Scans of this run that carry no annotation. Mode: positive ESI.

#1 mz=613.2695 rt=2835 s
strong (>30%): 596.1799 239.2010
medium (5-30%): 340.0875 357.1083 358.0867 327.3245 356.1277
weak (<5%): 594.6809

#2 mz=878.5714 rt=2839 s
strong (>30%): 791.6188 860.7284 819.5680 861.6624
medium (5-30%): 864.3301 843.8826 728.6970 846.8257 818.7666 820.6779 793.6461 802.8711 806.8151 680.7047 693.8315 623.8960 255.1573 792.4347 829.8069 679.6891 815.6342 287.0675 790.9010 380.3797 822.8763 472.3678 650.9911 309.3257 843.1970 561.4482 795.7820 447.5439 315.3223 817.8862 595.6206 741.0554

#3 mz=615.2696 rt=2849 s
strong (>30%): 598.2927
medium (5-30%): 239.1948 597.5770 240.1854 341.9666 241.2636
weak (<5%): 599.4877 596.5458 361.2735 341.0610

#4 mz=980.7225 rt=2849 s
strong (>30%): 283.2625 227.2001 255.2312
medium (5-30%): 309.2782

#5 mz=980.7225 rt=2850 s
strong (>30%): 283.2566 255.1790 227.1861
medium (5-30%): 963.7311 309.2512

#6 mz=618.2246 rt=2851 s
strong (>30%): 600.5798 599.6951 601.5648
medium (5-30%): 380.3878 558.4828 382.3421 381.3668 559.7169 529.5840 361.4334 491.4689 586.5251 555.5061 486.4770 295.2519 517.8215 573.6066 481.4091 296.2550 533.6560 560.6766 546.6923 363.3523 520.6680 557.6050 399.3896 582.7372 562.4937 183.1897 583.4893 585.5269 281.2739 561.6217 244.2724 610.2403 500.7099

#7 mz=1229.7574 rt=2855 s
strong (>30%): 1211.7664 1212.7035 951.6094 1102.2269 954.5687 1116.1624
medium (5-30%): 1059.9937 858.4636 1149.4185 1078.8125 1194.2469 938.7767 645.4561 897.7603 1172.9843 1167.0638 309.2940 1058.2539 1170.3147 890.8989 585.4738 852.8741 1026.7284 1156.6393 445.4326 931.7379 384.4247 1185.4126 966.3870 978.8427 709.6409 1197.7441 427.4911 1142.6700 629.6134 919.9847

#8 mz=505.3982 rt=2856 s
strong (>30%): 487.4493
medium (5-30%): 488.5320 459.4609 497.1292 445.4890 470.3007 137.0783 469.3215 183.1450 349.3348 182.0773 446.4965 461.3039 421.0324 283.0693 496.3828
weak (<5%): 389.4362 237.2682 269.1710 377.4444 417.2565 281.0543 489.5910 209.2448 428.4395 375.4503 463.3591 149.1626 387.1826 429.3821 412.3182 219.1950 440.4856

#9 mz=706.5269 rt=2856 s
strong (>30%): 184.0726
medium (5-30%): 185.0763 186.0770

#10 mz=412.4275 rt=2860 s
strong (>30%): 394.4120 395.3975 377.3962 366.4268
medium (5-30%): 412.4250 301.1509 369.3797 342.3128 338.3891 353.3045 352.4033 376.3760 123.0618 167.1713 356.3816
weak (<5%): 354.4263 367.4140 370.2172

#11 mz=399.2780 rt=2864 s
strong (>30%): 299.1409 381.3315 255.2119
medium (5-30%): 380.3842 354.3612 370.4012 198.9912 273.2078 382.2892 129.0590 367.4362 371.4166
weak (<5%): 363.1741 339.2979 368.4016 353.3734 366.4090 296.2479 111.0513 300.3613

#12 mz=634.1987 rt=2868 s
strong (>30%): 617.5019 616.6136
medium (5-30%): 615.6785 574.6189 377.3730 227.1655 575.5945 491.4246
weak (<5%): 597.8001 602.7161 573.5722 598.7275 576.5521 531.5560 588.5374 532.6121 571.6091 599.5656 529.5866 184.1735 618.4253 601.7770 451.3972

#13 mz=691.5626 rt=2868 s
strong (>30%): 184.0728
medium (5-30%): 185.0764 186.0772

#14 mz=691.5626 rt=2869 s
strong (>30%): 184.0021 185.0042
medium (5-30%): 673.6082 185.9912 691.5709
weak (<5%): 567.5757

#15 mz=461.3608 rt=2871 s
strong (>30%): 289.0843 141.0640 303.0505 307.1540 155.0935 321.1773 99.0610 85.1005
medium (5-30%): 443.4285 149.0244 83.0823
weak (<5%): 113.1440 167.0493

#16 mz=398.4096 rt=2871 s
strong (>30%): 380.4123 299.1758 381.3410
medium (5-30%): 366.2778 368.4153 127.0397 338.3334 109.0661 248.2829 363.4161 328.3965 199.1266 356.4066 324.3956 316.2664 300.2853
weak (<5%): 128.0386 268.2229 345.3410 271.1841 273.2301 145.0255 274.3257 367.2187 337.3687 362.3621 341.3363 330.3246 382.3044 267.2198 342.4247

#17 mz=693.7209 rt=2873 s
strong (>30%): 184.0727
medium (5-30%): 185.0762 354.3716 186.0771
weak (<5%): 124.9994

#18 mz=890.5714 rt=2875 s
strong (>30%): 624.5402 872.7782 858.6969 805.4342 623.5472 803.6096
medium (5-30%): 873.7598 831.6403 283.2330 734.4871 816.6356 830.7183 832.7213 790.7490 284.3163 854.5907 662.7671 707.5814 848.1191 859.3118 427.2007 307.3326 814.7943 505.3952 760.5759 718.6600 576.4897 833.5366 598.6675 827.4800 762.6045 309.3162 413.3144 855.6700 608.2738 710.2935

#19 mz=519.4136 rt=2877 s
strong (>30%): 501.5179
medium (5-30%): 502.5109 487.4575 483.5356 463.4457 461.4821 503.2026 500.8760 251.1984 459.4951 407.6664
weak (<5%): 264.2796 393.4146 477.3982 443.3507 255.2452 207.1168 347.2829 421.4816 510.6702 387.3102 349.3147 491.4813 323.3476 165.1750 445.3734 462.5198 497.9369

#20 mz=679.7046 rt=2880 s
strong (>30%): 184.0726 340.3561
medium (5-30%): 185.0763

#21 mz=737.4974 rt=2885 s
strong (>30%): 184.0726
medium (5-30%): 185.0763 250.1770 227.1995 255.2305 309.2774 124.9994
weak (<5%): 281.2477 256.2342 228.2021 251.1800

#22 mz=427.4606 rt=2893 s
strong (>30%): 269.2025 315.2661 409.3849 185.1033 410.4759
medium (5-30%): 297.0865 129.0167 287.2939 203.1616 367.2934 369.4005 352.3634 371.3388
weak (<5%): 295.2660 339.2651 381.3535 270.0420 313.3358 392.4767

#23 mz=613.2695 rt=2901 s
strong (>30%): 327.2907 596.3619 595.7267
medium (5-30%): 239.2025 358.1094 357.1129 356.0952 339.9800 594.6860 355.0692 269.2267
weak (<5%): 553.5059 341.3875 580.1979

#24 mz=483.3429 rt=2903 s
strong (>30%): 465.4781 466.4990 267.2641 464.5302
medium (5-30%): 329.2290 425.3643 343.3377 239.2448 255.2945 474.9428 437.5091 447.5365 268.2605 427.0945 451.4166 450.5034 441.5005 283.3267 227.0554 455.5104 446.4401 399.4357 367.4353 217.1289 363.4164
weak (<5%): 378.4433 438.6587 254.2236

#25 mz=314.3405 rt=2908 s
strong (>30%): 296.3538
medium (5-30%): 297.1418

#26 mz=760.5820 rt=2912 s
strong (>30%): 183.9904 575.5563
medium (5-30%): 742.6409 619.5220 701.5345 699.6024 505.1440 280.9867 743.6855
weak (<5%): 431.0876 503.1657 283.0610 576.2238 717.5118 504.1562 429.1119

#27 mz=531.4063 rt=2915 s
strong (>30%): 345.2365 513.4161 273.2138 291.1911
medium (5-30%): 111.0980 475.3775
weak (<5%): 345.9300 185.1920 167.1383

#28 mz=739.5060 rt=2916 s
strong (>30%): 184.0726
medium (5-30%): 608.6669 185.0763 680.4365 598.4854 624.3873 556.4407

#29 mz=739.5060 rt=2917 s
strong (>30%): 680.5447 721.7159 679.5035 598.7047 184.1008
medium (5-30%): 608.7698 681.6029 722.6880 624.3727 641.6750 720.7529 556.5278
weak (<5%): 693.5592 707.6466 185.0991 682.7134 705.1339 683.6632 511.5803 661.7704 663.5955 597.6203

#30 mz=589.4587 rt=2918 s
strong (>30%): 571.5505 531.4613 557.5553 529.5509
medium (5-30%): 570.5876 572.6040 339.3079 515.5255 530.5969 533.4605 265.3095 553.6155 532.5802 477.5157 513.5014 573.9457 421.5060 325.2956 580.2646 293.2302
weak (<5%): 501.4226 473.6563 487.5366 554.6788 527.4802 352.3868 512.4130 552.7957 418.7836 353.3985 279.2768 447.3943 558.6246 305.2684 351.4282 484.5045

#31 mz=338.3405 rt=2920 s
strong (>30%): 321.3647 320.3120 303.3623
medium (5-30%): 282.3368
weak (<5%): 302.3050 163.2145

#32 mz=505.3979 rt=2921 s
strong (>30%): 487.4735
medium (5-30%): 447.3885 445.4139 449.4356 459.5529 496.9468 488.4913 469.5379 393.3740 250.1237 489.5179 283.0896 463.4299 435.4654
weak (<5%): 477.4850 337.2913 431.3391 429.3027 446.2539 293.2528 478.4277 473.4047 151.1165 281.0312 443.4048 417.1029 268.2581 433.4334 221.1434 237.2130 279.2335 305.2713 143.1343 448.2103

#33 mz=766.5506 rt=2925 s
strong (>30%): 662.4200 707.5219 184.0472 749.5822
medium (5-30%): 748.6853 625.6246 661.4949 708.6379 679.5380 706.6802
weak (<5%): 663.4078 747.9246

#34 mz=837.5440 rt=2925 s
strong (>30%): 569.4522 146.9814 693.4439 184.0728 752.5173 547.4713
medium (5-30%): 654.6140 227.2001 228.2034 207.9977 778.6042
weak (<5%): 185.0771 439.2170

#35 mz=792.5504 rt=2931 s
strong (>30%): 184.0060 733.5454
medium (5-30%): 774.6749 609.5015 705.5264 607.7189 732.8652
weak (<5%): 651.5944 734.5435

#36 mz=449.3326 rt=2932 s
strong (>30%): 431.5031 290.1916 141.1785 291.1793
medium (5-30%): 142.1398 391.4748 289.2437 85.0856 309.3194 308.2881 432.4582 123.1358 389.4513 149.0442 433.2449 109.1171 323.3383
weak (<5%): 337.3044 237.0081 305.3296 205.1897 421.5145 111.1502 321.3643 392.3349

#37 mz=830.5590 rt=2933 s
strong (>30%): 184.0613
medium (5-30%): 613.4653 641.4671 669.5286 771.6691 743.6364 585.4144 283.2576 469.4149 441.3944 413.4247 812.7472 385.2896 255.2604 199.1776
weak (<5%): 227.2208 645.6317 813.8015

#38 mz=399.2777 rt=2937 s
strong (>30%): 299.1803 370.4402 380.4185 381.3371
medium (5-30%): 255.1961 371.4593 199.0679 367.3683 273.1903 382.1895 353.4045
weak (<5%): 343.3728 129.0103 368.3781 339.3507 300.3062 354.3956 311.2331 363.3779

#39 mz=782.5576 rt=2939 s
strong (>30%): 184.0428 723.6228
medium (5-30%): 185.0491 641.6185 599.6129 764.5607 186.0194 724.6250 695.6450 597.5474
weak (<5%): 765.6289 575.6043

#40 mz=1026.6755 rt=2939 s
strong (>30%): 227.1997 255.2310
medium (5-30%): 228.2030 256.2351 283.2619 133.0855 309.2788 199.1678 184.0724
weak (<5%): 402.2150 162.0470 343.2429 667.1419 306.2636 893.4050 135.1093 106.8855 220.8719 130.9100 126.9245 393.4028 111.8767 91.9235

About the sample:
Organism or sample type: Homo sapiens
MS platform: LTQ Orbitrap Velos
Time: 0 h
Treatment: icMERS-CoV infection
Material: primary lung fibroblasts
Method: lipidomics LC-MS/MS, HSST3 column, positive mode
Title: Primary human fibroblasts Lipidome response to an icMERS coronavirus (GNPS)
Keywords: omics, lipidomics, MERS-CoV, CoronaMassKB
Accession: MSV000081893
